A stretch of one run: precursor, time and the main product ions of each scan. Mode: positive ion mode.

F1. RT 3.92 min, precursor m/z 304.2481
53.0026|5 55.0547|11 69.0700|73 83.0851|3 111.1164|100 199.1684|12

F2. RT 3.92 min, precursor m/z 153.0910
53.0389|7 55.0178|3 55.0546|4 67.0544|3 91.0545|12 93.0701|24
95.0495|14 110.0608|4 111.0808|100 153.0919|10

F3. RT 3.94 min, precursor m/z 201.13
57.0704|3 71.0491|4 81.0703|5 91.0543|6 105.0702|4 106.0733|6
124.0840|22 131.1187|5 148.0835|23 159.1575|8 160.1597|33 166.0952|100
184.1061|18

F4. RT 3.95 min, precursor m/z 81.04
53.9978|40 54.0343|100

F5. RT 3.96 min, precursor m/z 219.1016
55.0547|10 65.0387|11 67.0544|3 83.0490|30 91.0543|44 105.0702|6
109.1012|3 119.0495|100 219.1028|2

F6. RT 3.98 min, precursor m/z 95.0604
53.9977|100 54.0342|93 67.0294|2 95.0600|15

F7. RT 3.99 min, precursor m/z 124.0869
80.0490|4 83.0605|17 96.0442|3 109.0525|4 124.0866|100

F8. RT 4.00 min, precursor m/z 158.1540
53.0026|2 57.0702|19 102.0910|32 158.1548|100

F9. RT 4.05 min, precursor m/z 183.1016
67.0543|21 69.0334|6 71.0491|5 74.8928|5 79.0544|11 81.0702|6
85.0285|6 91.0541|40 95.0494|6 95.0854|26 98.9839|43 105.0701|37
108.0569|5 109.0643|5 109.1011|7 111.0438|38 113.0600|6 119.0854|9
121.0658|5 123.0805|75 125.0598|17 127.0151|7 137.0957|31 140.9510|5
147.0800|62 155.1075|5 165.0905|100 183.1026|41

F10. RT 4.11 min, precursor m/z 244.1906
53.0388|3 55.0547|31 57.0700|7 67.0543|14 69.0698|20 79.0544|5
81.0697|24 83.0857|5 91.0542|5 93.0699|5 95.0854|13 97.0647|4
97.1010|7 107.0855|6 113.0600|4 115.1302|3 121.1012|6 123.1168|4
128.0327|3 163.1483|12 180.1752|15 181.1587|4 189.7755|3 198.1857|5
208.1696|6 226.1812|100

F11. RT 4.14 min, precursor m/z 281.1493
67.0543|3 80.0491|9 84.0811|13 91.0542|6 106.0649|3 107.0855|3
117.0701|2 119.0731|4 134.0963|100 148.1121|9 176.1073|18 193.1348|5
197.1279|6 221.1284|3 239.1373|28 253.1554|4 281.1498|5

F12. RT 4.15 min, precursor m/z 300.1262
53.0389|4 55.0546|3 56.0497|3 67.0544|28 69.0334|2 76.0211|2
79.0544|5 81.0702|9 84.0443|3 91.0542|12 93.0699|7 95.0855|7
105.0701|3 107.0855|3 109.0644|4 109.1011|24 119.0854|4 122.0267|3
122.0727|2 137.0956|100 164.0395|3 169.0684|4 234.2609|2 246.7249|2
254.1209|3

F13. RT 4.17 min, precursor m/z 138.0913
50.9658|1 94.0648|10 95.0732|8 109.0514|4 110.0596|3 123.0679|37
138.0908|100

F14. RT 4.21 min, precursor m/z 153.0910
53.0389|6 55.0546|4 64.9358|3 91.0543|14 93.0701|26 95.0486|13
107.0855|3 111.0808|100 112.9917|3 119.8882|3 130.0192|3 153.0919|17

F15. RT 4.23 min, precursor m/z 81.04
53.9977|37 54.0342|100 64.9943|2 79.0544|3

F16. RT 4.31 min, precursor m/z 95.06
53.9978|100 54.0343|86 67.0294|3 95.0600|11

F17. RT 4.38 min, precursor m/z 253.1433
53.0026|14 53.0389|38 55.0182|16 55.0546|27 65.0386|14 67.0543|31
69.0699|78 79.0544|37 81.0336|60 81.0701|46 91.0539|70 93.0699|16
95.0494|25 105.0701|38 109.0644|32 133.1018|14 135.0811|29 137.0593|35
148.1125|25 151.0764|15 175.1119|15 189.1275|39 193.1349|32 207.1366|14
212.1485|46 217.1229|26 235.0621|41 235.1331|100

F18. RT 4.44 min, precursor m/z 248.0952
55.0546|3 56.0497|8 57.0336|4 57.0700|3 58.9953|20 67.0544|10
76.0212|46 79.0544|3 81.0695|3 84.0444|11 85.0650|34 86.9902|4
91.0543|7 105.0007|9 107.0855|2 117.0365|40 118.0322|18 122.0267|100
130.0501|9 135.1154|3 146.0268|10 160.0775|3 164.0374|52 174.0922|3
195.1360|3 202.0875|3 206.0832|4 230.0804|7

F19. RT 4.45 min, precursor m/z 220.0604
53.0389|1 62.9290|8 65.0386|3 81.0336|3 89.0382|20 91.0544|28
105.0334|2 116.0497|15 117.0329|1 117.0572|13 118.0654|48 119.0485|4
131.0490|2 134.0595|2 145.0277|2 146.0603|38 160.0391|4 162.0551|4
173.0466|5 174.0553|43 174.0923|3 187.8831|14 192.0650|63 196.8820|7
210.8998|1 220.0595|100

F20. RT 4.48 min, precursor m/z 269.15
53.0388|4 55.0547|10 56.0498|10 65.0386|3 67.0544|36 79.0545|8
81.0696|19 83.0600|15 84.0444|100 91.0542|5 93.0571|3 93.0699|8
95.0855|72 101.0712|9 105.0701|3 106.0650|18 123.0805|39 129.0653|22
130.0501|72 138.0369|16 140.0523|7 140.1073|11 147.0766|32 209.1187|3
227.0845|3 252.1233|4 269.1500|7

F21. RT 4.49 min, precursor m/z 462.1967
57.0700|3 65.0387|5 79.0544|3 85.0285|2 91.0542|4 93.0699|3
105.0701|3 121.0280|4 135.0438|15 139.0391|14 147.0802|9 151.0746|3
153.0539|17 205.1213|4 209.1184|100 251.1273|72 269.1366|18

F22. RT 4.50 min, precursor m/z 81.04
53.9978|41 54.0343|100

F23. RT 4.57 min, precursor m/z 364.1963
53.0390|9 55.0546|9 57.0336|4 67.0544|15 69.0699|13 73.0282|5
79.0543|13 81.0703|17 85.0285|12 91.0542|27 93.0699|53 95.0126|13
95.0495|4 95.0854|29 97.0647|5 105.0700|9 107.0855|70 109.1010|13
131.0347|4 135.1167|72 141.0175|23 153.1276|100 159.0281|4 171.1385|15
188.1076|9 265.1448|4 293.1364|4 311.1487|4

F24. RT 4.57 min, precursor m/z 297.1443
56.0498|6 67.0544|11 80.0498|15 82.0652|7 84.0809|46 91.0543|4
94.0647|6 106.0649|6 118.0652|4 120.0452|5 122.0600|4 132.0809|7
134.0610|12 134.0961|100 146.0968|16 148.1125|5 150.0913|21 174.0925|6
175.1222|5 192.1023|52 197.1287|9 209.1295|7 237.1232|5 239.1371|28
251.1382|10 255.1339|23 279.1364|6 297.1423|9

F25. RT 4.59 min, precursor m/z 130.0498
56.0498|11 84.0444|100 103.0545|3 130.0503|14

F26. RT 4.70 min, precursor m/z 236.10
55.0542|2 62.9294|22 64.9275|25 84.0444|2 130.0505|4 131.0518|2
171.8689|5 189.8822|100 199.8770|2 212.8979|49

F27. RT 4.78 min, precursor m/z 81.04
53.9977|35 54.0342|100

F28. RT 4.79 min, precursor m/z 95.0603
53.9977|100 54.0343|61 95.0601|22

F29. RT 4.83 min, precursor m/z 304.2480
53.0027|5 55.0547|13 69.0700|73 71.0491|2 83.0858|2 85.0286|24
111.1164|100 199.1684|12

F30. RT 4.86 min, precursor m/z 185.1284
69.0334|6 70.0654|14 98.0601|56 100.0754|6 125.1076|15 126.0916|100
143.1187|10 149.0418|3 167.0536|3 185.1291|23

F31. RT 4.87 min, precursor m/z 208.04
58.9951|11 59.0493|2 80.0497|2 86.0058|51 90.0547|3 91.0542|32
103.0544|3 106.0659|3 114.0008|100 120.0813|5 133.0537|3 147.0446|12
148.0765|12 162.0902|4 190.0858|3

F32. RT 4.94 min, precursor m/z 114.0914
53.0026|1 56.0497|1 58.9951|1 65.0491|1 67.0544|1 68.0496|1
69.0334|3 69.0703|5 70.0654|1 72.0444|1 72.0810|1 79.0544|4
86.0059|4 86.0603|14 96.0639|1 96.0809|3 97.0647|1 104.0822|1
114.0911|100

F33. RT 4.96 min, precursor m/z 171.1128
55.0542|6 56.0497|6 57.0579|11 58.0655|2 72.0445|14 83.0858|2
84.0445|35 84.0811|11 89.0707|6 108.0805|13 114.0910|6 125.1076|99
126.0915|9 130.0502|19 142.0865|6 154.0866|5 171.1134|100

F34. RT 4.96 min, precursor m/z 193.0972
59.0494|12 65.0387|20 80.0497|10 82.0652|3 92.0495|6 93.0333|3
110.0596|66 111.0441|13 134.0596|4 152.0710|100 193.0966|14

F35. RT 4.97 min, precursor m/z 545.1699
53.0389|3 58.9951|6 68.0134|4 70.0655|8 86.0058|23 91.0543|3
106.0650|3 107.0486|12 114.0008|100 114.0377|7 122.0600|3 133.0523|3
134.0607|20 137.0057|10 137.0715|3 160.0426|11 162.0550|3 165.0667|4
180.0492|5 208.0439|36 211.0707|7 234.0233|6 305.0958|3 321.0893|3
349.0828|16

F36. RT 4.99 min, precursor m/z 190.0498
81.0336|6 89.0389|18 110.0597|36 116.0497|23 134.0593|6 149.0228|3
162.0551|100 190.0486|44

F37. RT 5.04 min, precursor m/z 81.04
53.9977|32 54.0343|100

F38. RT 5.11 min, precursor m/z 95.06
53.9978|100 54.0343|69 55.0419|2 68.0496|3 95.0602|20

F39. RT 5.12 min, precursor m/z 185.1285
69.0334|6 70.0654|13 98.0600|56 100.0753|6 125.1075|18 126.0915|100
143.1185|9 185.1289|22

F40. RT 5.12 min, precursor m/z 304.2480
53.0026|6 55.0547|13 69.0699|74 83.0857|4 85.0284|19 111.1173|100
199.1685|10

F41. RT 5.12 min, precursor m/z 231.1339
55.0546|2 56.0497|4 70.0654|9 84.0443|8 84.0809|100 110.0607|13
126.0913|62 130.0500|4 139.0858|2 147.0767|2 162.0549|4 167.0823|3
189.1225|9 190.0162|2 190.0485|8 213.1219|4 214.0545|2 231.1332|4

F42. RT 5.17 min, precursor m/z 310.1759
56.0498|4 83.0608|5 84.0445|65 85.0286|9 91.0544|40 101.0713|3
129.0654|14 130.0501|100 136.0754|10 147.0767|11 219.1119|2 247.1069|5
248.0906|8 265.1197|13

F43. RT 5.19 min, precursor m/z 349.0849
53.0389|3 58.9953|8 68.0130|4 70.0650|9 86.0059|28 87.0264|3
91.0541|3 96.0444|3 106.0648|5 107.0488|16 114.0010|100 114.0367|10
119.0495|3 122.0603|2 133.0523|4 134.0594|22 137.0059|14 137.0708|3
146.0602|2 160.0429|8 162.0548|3 165.0664|6 178.0313|4 180.0468|5
193.0615|3 208.0416|4 211.0707|5 234.0227|4

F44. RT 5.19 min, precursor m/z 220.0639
55.0546|7 56.0498|49 60.0447|2 61.0108|3 62.9293|15 73.0105|2
80.0497|2 81.0571|3 84.0444|66 88.0392|100 91.0543|4 97.1010|2
112.0397|7 118.0652|3 125.0970|4 130.0499|92 167.1069|3 174.0552|3
178.0541|3 187.8828|39 192.0650|8 196.8844|18 203.1105|3 210.8998|11
220.0626|11

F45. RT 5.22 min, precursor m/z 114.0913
53.0026|1 55.0182|1 55.0542|1 68.0496|1 69.0334|3 69.0699|3
72.0804|1 79.0544|4 86.0058|4 86.0603|12 96.0638|1 96.0808|4
97.0656|1 104.0821|2 112.0757|1 114.0910|100

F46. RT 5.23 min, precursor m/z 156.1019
50.9965|6 56.0469|5 56.0497|6 58.0654|5 82.0652|8 84.0809|9
86.0959|6 95.0494|5 96.0442|7 97.0520|5 110.0596|25 111.0441|6
112.0754|100 114.0668|6 138.0919|53 139.0391|6 139.0765|7 156.1012|62

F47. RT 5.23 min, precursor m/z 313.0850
68.0496|2 84.0443|3 91.0542|2 94.0648|5 96.0441|39 108.0441|3
109.0525|2 110.0596|2 112.0217|9 121.0107|16 130.0501|4 133.0523|12
138.0370|4 140.0159|100 149.0055|25 162.0217|4 166.0319|62 167.0168|3
182.0268|14 194.0264|4 208.0438|76 225.0694|9 229.0675|3 253.0638|4
254.0479|3 257.9364|3 271.0732|20

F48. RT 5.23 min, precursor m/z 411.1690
58.9951|4 68.0134|3 70.0649|10 86.0059|25 91.0542|4 106.0649|3
107.0486|14 114.0009|100 114.0367|4 134.0610|16 137.0060|5 137.0714|2
139.0220|3 146.0602|3 155.0306|2 160.0429|5 162.0550|3 180.0469|3
187.8805|2 190.0511|4 208.0413|25 211.0712|4 234.0196|2 253.7601|3
276.2560|2 277.1028|2 320.8002|2 349.0831|21

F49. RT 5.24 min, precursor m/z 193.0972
59.0493|8 65.0386|21 80.0497|12 82.0652|3 92.0496|6 93.0333|3
96.0443|3 110.0596|72 111.0441|13 134.0594|4 152.0710|100 163.0870|5
193.0966|18

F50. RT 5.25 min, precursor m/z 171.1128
55.0542|6 56.0497|5 57.0575|10 72.0446|11 84.0445|40 84.0810|13
89.0706|6 96.0156|4 108.0804|9 114.0910|5 125.1077|100 126.0916|8
130.0502|26 142.0865|5 153.1026|5 154.0866|4 171.1134|98

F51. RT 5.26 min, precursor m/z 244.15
55.0542|5 60.0809|2 81.0336|2 83.0491|4 84.0444|3 85.0286|100
185.0806|24 226.1075|4 244.1522|22

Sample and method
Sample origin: Homo sapiens
Acquired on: Q Exactive
Material: urine
Method: pHILIC, Q Exactive, positive mode MS/MS
Smoking: ExSmoker
Clinical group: resistant hypertension patients
Extract: chloroform/methanol/water (1:3:1)
Project: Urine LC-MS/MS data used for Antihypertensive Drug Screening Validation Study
